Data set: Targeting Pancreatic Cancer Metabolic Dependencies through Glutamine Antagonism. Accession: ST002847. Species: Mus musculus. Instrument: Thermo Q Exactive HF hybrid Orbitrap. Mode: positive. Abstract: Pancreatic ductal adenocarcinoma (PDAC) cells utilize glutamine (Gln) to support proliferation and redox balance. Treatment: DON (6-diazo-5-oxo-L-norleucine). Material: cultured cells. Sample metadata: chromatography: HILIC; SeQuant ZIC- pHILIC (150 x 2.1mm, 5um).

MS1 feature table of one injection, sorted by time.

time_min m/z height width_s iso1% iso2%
16.71 212.1493 4.6e4 8 - -
16.74 357.2485 1.9e5 23 13 -
16.76 341.0022 4.4e4 32 - -
16.76 122.0164 4.0e4 36 - -
16.78 212.0386 5.6e4 24 - -
16.80 603.0216 1.5e5 17 14 -
16.80 598.0659 1.2e5 17 18 -
16.82 625.0030 7.6e4 19 17 -
16.82 422.0343 5.8e4 17 - -
16.82 76.0764 3.4e4 35 - -
16.82 378.1129 3.2e4 17 - -
16.84 97.0287 3.9e4 19 - -
16.84 122.0170 3.8e4 15 - -
16.91 250.0376 7.7e4 20 - -
16.91 212.0390 5.0e4 30 - -
16.93 212.1518 5.7e4 8 - -
16.93 122.0159 3.9e4 7 - -
17.05 122.0180 3.0e4 11 - -
17.16 122.0166 3.7e4 14 - -
17.21 152.0916 4.5e4 119 - -
17.23 143.0395 3.1e4 105 - -
17.30 86.1113 5.5e4 12 - -
17.32 122.0165 3.7e4 17 - -
17.32 659.8226 3.2e4 16 - -
17.34 121.9945 3.0e4 12 - -
17.41 86.1258 2.9e4 11 - -
17.43 86.0823 1.0e5 7 - -
17.45 714.5576 4.0e4 20 51 -
17.45 78.0908 3.4e4 12 - -
17.45 78.1020 3.3e4 15 - -
17.47 122.0171 5.3e4 9 - -
17.47 122.0391 3.7e4 16 - -
17.50 86.0824 1.1e5 8 8 -
17.52 86.1259 3.9e4 5 - -
17.54 714.6396 5.2e4 20 - -
17.54 122.0194 5.1e4 5 - -
17.54 78.0811 3.8e4 5 - -
17.54 122.0414 3.4e4 7 - -
17.54 78.1029 3.4e4 19 - -
17.56 86.1115 1.1e5 11 - -
17.56 714.4733 4.3e4 9 100 -
17.56 78.0914 3.9e4 12 - -
17.56 121.9955 3.8e4 13 - -
17.56 78.1026 3.8e4 16 - -
17.56 659.7457 3.6e4 20 - -
17.59 78.0800 3.5e4 17 - -
17.61 122.0175 5.6e4 8 - -
17.61 122.0402 4.1e4 20 - -
17.63 87.0938 1.0e5 35 - -
17.65 86.0825 1.3e5 15 - -
17.68 87.1028 4.6e4 31 - -
17.68 86.1259 3.9e4 24 - -
17.68 121.9964 3.9e4 15 - -
17.68 78.0917 3.6e4 19 - -
17.68 80.0501 3.1e4 48 - -
17.68 212.0330 2.9e4 28 - -
17.70 659.6693 3.4e4 35 - -
17.70 78.1030 2.9e4 11 - -
17.74 714.5567 4.8e4 19 - -
17.76 86.1052 3.0e4 27 - -
17.78 86.0828 7.0e4 5 - -
17.78 714.6416 4.0e4 31 - -
17.78 121.9971 3.6e4 25 - -
17.81 165.0879 5.7e4 94 - -
17.81 344.1836 5.6e4 27 - -
17.81 122.0195 5.0e4 13 - -
17.83 70.0658 2.2e5 31 - -
17.83 659.9001 4.4e4 13 - -
17.83 122.0216 3.2e4 13 - -
17.85 714.7253 5.9e4 9 - -
17.85 78.0921 3.4e4 13 - -
17.87 122.0195 4.9e4 7 - -
17.87 659.8228 3.7e4 7 - -
17.87 121.9967 3.5e4 8 - -
17.87 78.0810 3.4e4 12 - -
17.90 117.0741 9.9e4 23 - -
17.90 86.0823 7.6e4 11 - -
17.90 212.0390 4.3e4 40 - -
17.92 152.0919 2.9e4 11 - -
17.96 779.6991 3.1e4 27 - -
17.99 78.0927 3.0e4 17 - -
18.01 714.9737 2.9e4 25 - -
18.03 659.7444 3.9e4 12 - -
18.05 122.0183 3.8e4 16 - -
18.08 189.1345 1.9e5 20 - -
18.10 659.6709 3.4e4 8 - -
18.10 134.1007 3.4e4 13 - -
18.14 212.0398 3.6e4 24 - -
18.14 714.8911 3.1e4 20 - -
18.19 122.0213 3.7e4 5 - -
18.21 255.0969 9.6e4 35 12 -
18.21 123.5943 7.2e4 19 - -
18.21 122.0197 4.3e4 11 - -
18.26 144.1019 1.9e5 22 - -
18.28 122.0178 3.7e4 7 - -
18.28 714.7276 3.4e4 13 - -
18.39 112.0871 2.0e5 423 - -
18.39 212.1505 4.3e4 15 - -
18.53 122.0204 3.3e4 14 - -
18.62 212.1519 3.8e4 13 - -
18.62 122.0189 3.4e4 15 - -
18.64 325.1597 2.2e5 25 10 -
18.64 347.1412 8.7e4 23 12 -
18.64 714.6406 3.9e4 47 - -
18.71 156.0767 3.6e4 151 - -
18.73 405.1980 5.1e4 138 - -
18.80 235.0800 2.0e5 68 - -
18.80 236.0724 1.1e5 110 - -
18.80 103.9557 9.4e4 110 - -
18.80 445.1632 6.9e4 98 - -
18.80 152.0917 3.2e4 45 - -
18.83 186.9118 6.9e4 90 - -
18.85 193.0947 5.6e4 62 - -
19.05 212.0338 3.9e4 74 - -
19.12 212.1501 5.0e4 11 - -
19.14 122.0200 4.2e4 14 - -
19.14 78.0818 3.6e4 14 - -
19.14 78.1039 3.3e4 7 - -
19.14 122.0425 3.2e4 36 - -
19.17 121.9977 3.9e4 35 - -
19.17 78.0929 3.3e4 18 - -
19.19 212.0400 5.3e4 19 - -
19.21 231.0689 4.8e4 25 - -
19.21 78.0935 3.3e4 17 - -
19.24 129.1023 1.5e5 27 - -
19.24 78.1047 4.0e4 10 - -
19.26 122.0211 5.4e4 13 - -
19.26 158.1539 3.2e4 106 - -
19.28 423.1812 5.1e4 25 - -
19.28 78.1050 4.1e4 11 - -
19.28 122.0435 3.9e4 16 - -
19.28 252.0480 3.0e4 19 - -
19.30 212.0385 6.3e4 21 - -
19.30 122.0216 5.8e4 14 - -
19.33 199.0907 1.7e5 24 - -
19.33 121.9999 4.3e4 12 - -
19.33 146.1651 3.5e4 90 - -
19.35 136.1000 7.9e4 25 - -
19.35 154.1298 4.3e4 23 - -
19.37 85.0847 8.9e4 24 - -
19.37 122.0443 4.3e4 14 - -
19.37 78.1057 4.2e4 9 - -
19.37 78.0827 4.0e4 10 - -
19.37 78.0936 3.8e4 13 - -
19.37 89.0917 3.7e4 24 - -
19.41 154.1236 1.6e5 21 - -
19.41 103.9557 8.8e4 20 - -
19.41 78.1053 3.2e4 20 - -
19.44 78.1038 3.8e4 5 - -
19.46 78.0941 3.5e4 21 - -
19.46 78.0819 3.4e4 11 - -
19.48 212.1515 5.6e4 14 - -
19.48 212.0337 3.2e4 18 - -
19.50 122.0227 4.4e4 24 - -
19.52 78.0838 3.0e4 11 - -
19.55 122.0445 3.2e4 7 - -
19.59 252.1624 7.1e4 27 - -
19.61 122.0002 3.2e4 15 - -
19.64 86.0606 4.2e4 381 - -
19.64 122.0231 3.8e4 13 - -
19.64 133.0971 3.6e4 22 - -
19.84 212.0335 4.7e4 39 - -
19.84 193.0946 4.2e4 35 - -
19.98 78.1053 3.2e4 11 - -
20.00 78.0821 3.6e4 15 - -
20.07 78.0832 3.6e4 10 - -
20.07 78.1060 3.4e4 8 - -
20.07 488.0994 2.9e4 8 - -
20.11 132.1019 2.9e4 314 - -
20.13 103.9557 1.1e5 45 - -
20.13 168.0687 6.1e4 110 - -
20.13 121.9982 5.1e4 7 - -
20.13 78.1038 4.9e4 7 - -
20.13 242.9069 4.8e4 285 - -
20.13 78.0922 4.6e4 5 - -
20.13 180.9038 3.4e4 56 - -
20.13 710.2191 2.9e4 44 - -
20.13 710.0751 2.9e4 21 - -
20.15 130.0974 2.1e5 29 - -
20.15 122.0217 6.6e4 14 - -
20.15 354.0347 5.2e4 236 - -
20.15 212.0385 5.0e4 48 - -
20.15 236.0729 4.2e4 8 - -
20.18 175.0764 7.7e4 15 - -
20.18 70.0657 4.6e4 8 - -
20.20 116.0707 2.0e5 45 - -
20.20 194.0844 6.7e4 360 - -
20.20 122.0222 6.2e4 5 - -
20.20 219.1082 3.7e4 28 - -
20.20 488.0891 3.2e4 16 - -
20.20 78.1065 3.2e4 16 - -
20.20 387.2090 3.2e4 30 - -
20.22 172.1159 5.4e4 171 - -
20.22 244.1902 3.2e4 391 - -
20.25 186.1331 1.1e5 12 - -
20.25 78.0812 5.6e4 6 - -
20.25 179.0902 3.1e4 28 - -
20.25 198.1236 2.9e4 126 - -
20.27 197.1005 2.2e5 22 7 -
20.27 122.0196 8.9e4 10 - -
20.27 185.1719 8.7e4 9 29 -
20.27 70.0657 5.1e4 5 - -
20.27 75.0761 5.0e4 15 - -
20.27 241.1541 3.3e4 313 - -
20.27 129.0658 3.2e4 32 - -
20.27 185.0354 3.0e4 22 - -
20.29 158.0922 2.3e5 29 6 -
20.29 122.0419 5.7e4 8 - -
20.29 78.1034 5.3e4 8 - -
20.29 146.1650 4.3e4 88 - -
20.29 189.0982 3.2e4 25 - -
20.29 121.9997 3.2e4 30 - -
20.31 122.0844 1.6e5 26 - -
20.31 229.0906 9.6e4 26 - -
20.31 219.0823 9.4e4 22 - -
20.31 78.0920 5.7e4 14 - -
20.31 78.0812 5.4e4 8 - -
20.31 488.0837 4.1e4 22 - -
20.31 194.1174 3.5e4 352 - -
20.31 106.0865 3.3e4 406 - -
20.33 138.1052 2.3e5 33 - -
20.33 122.0176 8.0e4 5 - -
20.33 175.1603 7.2e4 12 - -
20.33 212.0332 6.2e4 14 - -
20.33 78.0790 5.1e4 6 - -
20.33 122.0400 5.1e4 8 - -
20.33 212.1500 4.8e4 12 - -
20.33 78.1021 4.4e4 5 - -
20.33 158.1539 3.8e4 40 - -
20.33 180.9038 3.0e4 8 - -
20.33 185.8992 3.0e4 26 - -
20.33 184.3590 2.9e4 33 - -
20.33 188.1756 2.9e4 85 - -
20.35 121.9972 5.7e4 20 - -
20.35 168.0689 5.3e4 14 - -
20.35 75.0761 5.2e4 12 - -
20.35 185.2177 3.4e4 18 - -
20.35 78.0908 3.3e4 12 - -
20.37 229.1168 4.1e4 28 - -
20.37 397.2169 3.3e4 18 - -
20.37 195.1222 2.9e4 41 - -
20.40 167.1035 2.2e5 30 - -
20.40 185.0815 9.4e4 14 - -
20.40 185.1735 8.4e4 5 - -
20.40 175.0769 6.7e4 14 - -
20.40 78.0806 5.4e4 6 - -
20.40 78.1028 4.7e4 5 - -
20.40 488.0766 3.9e4 12 - -
20.42 122.0193 8.0e4 10 - -
20.42 212.0333 5.8e4 20 - -
20.42 78.0931 5.4e4 32 - -
20.44 257.9319 5.5e4 21 - -
20.44 78.0926 4.8e4 8 - -
20.44 122.0424 3.7e4 13 - -
20.46 78.1034 4.3e4 11 - -
20.46 180.9038 3.6e4 112 - -
20.48 122.0209 7.0e4 12 - -
20.48 78.0818 4.8e4 15 - -
20.48 78.1047 4.5e4 12 - -
20.48 262.8875 4.5e4 22 - -
20.48 193.1335 3.1e4 44 - -
20.50 121.9979 4.3e4 22 - -
20.50 78.0928 4.1e4 15 - -
20.53 78.1039 3.8e4 9 - -
20.55 139.1229 4.1e4 139 - -
20.59 212.1496 4.7e4 17 - -
20.62 228.1955 5.6e4 267 - -
20.62 102.1280 4.2e4 74 - -
20.68 70.0658 3.1e4 60 - -
20.70 122.0409 3.2e4 11 - -
20.73 103.9557 9.1e4 17 - -
20.73 155.1269 3.3e4 61 - -
20.77 122.0194 4.3e4 7 - -
20.79 78.0925 3.0e4 9 - -
20.82 75.1004 4.0e4 121 - -
20.88 212.1507 5.1e4 19 - -
20.88 122.0201 3.9e4 11 - -
20.88 198.9435 3.1e4 46 - -
20.93 103.9557 9.8e4 40 - -
21.00 111.0919 3.3e4 151 - -
21.07 122.0209 3.6e4 14 - -
21.18 212.0402 3.6e4 23 - -
21.23 122.0197 3.9e4 33 - -
21.34 212.1513 4.2e4 7 - -
21.46 252.0482 2.9e4 33 - -
21.55 103.9557 8.8e4 8 - -
21.59 212.0385 4.9e4 19 - -
21.62 72.0815 1.3e5 472 - -
21.69 212.1503 5.0e4 14 - -
21.71 212.0402 3.4e4 5 - -
21.73 103.9557 9.2e4 17 - -
21.85 122.0231 3.6e4 22 - -
21.92 212.0383 4.5e4 19 - -
21.96 122.0223 3.3e4 8 - -
22.03 103.9557 8.9e4 14 - -
22.03 212.1512 4.4e4 25 - -
22.03 252.0481 3.5e4 36 - -
22.17 122.0242 3.6e4 11 - -
22.19 168.0688 6.1e4 67 - -
22.19 212.1519 4.2e4 6 - -
22.26 212.0389 4.7e4 55 - -
22.35 252.0486 3.1e4 10 - -
22.42 122.0254 3.6e4 8 - -
22.44 103.9557 8.9e4 30 - -
22.53 122.0262 3.3e4 15 - -
22.72 122.0272 3.4e4 19 - -
22.79 103.9557 8.8e4 11 - -
22.90 122.0285 3.3e4 12 - -
22.99 251.0538 4.7e4 180 - -
23.02 122.0274 3.1e4 10 - -
23.06 193.0947 5.9e4 175 - -
23.06 212.1514 4.7e4 14 - -
23.06 252.0481 3.8e4 83 - -
23.06 198.0009 3.4e4 176 - -
23.09 103.9557 7.9e4 21 - -
23.22 445.1632 7.6e4 180 - -
23.24 97.9917 3.2e4 286 - -
23.27 212.0387 4.7e4 52 - -
23.27 158.1539 3.2e4 264 - -
23.34 122.0284 3.5e4 25 - -
23.36 142.0862 3.1e4 382 - -
23.38 103.9557 8.9e4 18 - -
23.38 212.1498 5.0e4 19 - -
23.45 212.1519 4.3e4 8 - -
23.47 212.0405 3.5e4 10 - -
23.50 122.0287 3.5e4 15 - -
23.52 374.9021 4.0e4 171 - -
23.54 212.1499 4.9e4 8 - -
23.54 146.1650 3.3e4 230 - -
23.61 143.0395 1.1e5 197 - -
23.61 212.1522 3.2e4 6 - -
23.63 103.9557 8.1e4 22 - -
23.63 122.0318 3.3e4 5 - -
23.73 122.0307 3.1e4 11 - -
23.75 121.9662 9.0e4 229 - -
23.86 212.0402 4.2e4 23 - -
23.91 103.9557 8.2e4 12 - -
23.93 212.1517 4.1e4 25 - -
23.93 228.1955 3.7e4 17 - -
23.96 144.9275 2.0e5 182 - -
23.96 122.0319 3.3e4 5 - -
23.98 186.9118 1.8e5 50 - -
24.02 122.0331 3.3e4 8 - -
24.05 266.8961 6.1e4 36 - -
24.12 103.9557 8.1e4 8 - -
24.18 228.1955 3.6e4 38 - -
24.21 122.0332 3.4e4 15 - -
24.25 103.9557 8.6e4 17 - -
24.25 122.0317 3.4e4 10 - -
24.28 226.9041 1.1e5 43 - -
24.39 122.0345 3.5e4 8 - -
24.56 130.9665 5.8e4 163 - -
24.61 140.9713 3.5e4 13 - -
24.63 296.0504 2.2e5 45 11 -
24.63 78.0980 8.6e4 23 - -
24.63 78.0876 8.4e4 11 - -
24.63 122.0524 8.4e4 8 - -
24.63 129.0046 3.4e4 8 - -
24.66 103.9556 1.0e5 44 - -
24.66 122.0078 9.3e4 20 - -
24.66 147.9835 6.3e4 405 - -
24.66 208.0011 4.0e4 42 - -
24.66 78.0845 3.9e4 9 - -
24.70 405.1980 1.0e5 76 - -
24.70 362.0217 7.0e4 45 - -
24.73 78.1123 1.9e5 6 - -
24.73 78.0895 1.5e5 8 - -
24.73 93.8143 5.5e4 23 - -
24.73 84.9638 4.9e4 10 - -
24.73 78.0762 4.4e4 36 - -
24.76 122.0107 2.2e5 8 - -
24.76 316.9061 6.7e4 26 - -
24.76 128.9764 6.7e4 30 - -
24.76 128.9878 5.8e4 14 - -
24.76 180.9636 5.6e4 13 - -
24.76 168.9703 4.4e4 34 - -
24.80 78.1020 2.3e5 12 - -
24.80 122.0127 2.2e5 8 - -
24.80 128.6356 2.1e5 18 - -
24.80 581.8361 2.1e5 20 - -
24.80 129.2723 1.9e5 10 - -
24.80 122.0360 1.5e5 12 - -
24.80 687.7994 1.3e5 13 - -
24.80 122.0580 1.2e5 22 - -
24.80 923.6827 8.5e4 12 - -
24.80 121.9881 7.9e4 27 - -
24.80 210.9424 6.3e4 19 - -
24.80 78.1079 6.2e4 24 - -
24.80 122.0060 5.8e4 31 - -
24.80 422.8693 5.1e4 18 - -
24.80 78.1185 4.7e4 31 - -
24.80 185.1146 4.6e4 27 - -
24.80 234.1364 4.2e4 15 - -
24.80 527.8849 4.0e4 21 - -
24.80 87.3271 3.6e4 22 - -
24.80 275.9037 3.5e4 11 - -
24.83 78.1007 2.5e5 11 - -
24.83 78.0887 2.2e5 7 - -
24.83 539.8448 1.6e5 20 - -
24.83 718.8011 1.5e5 16 - -
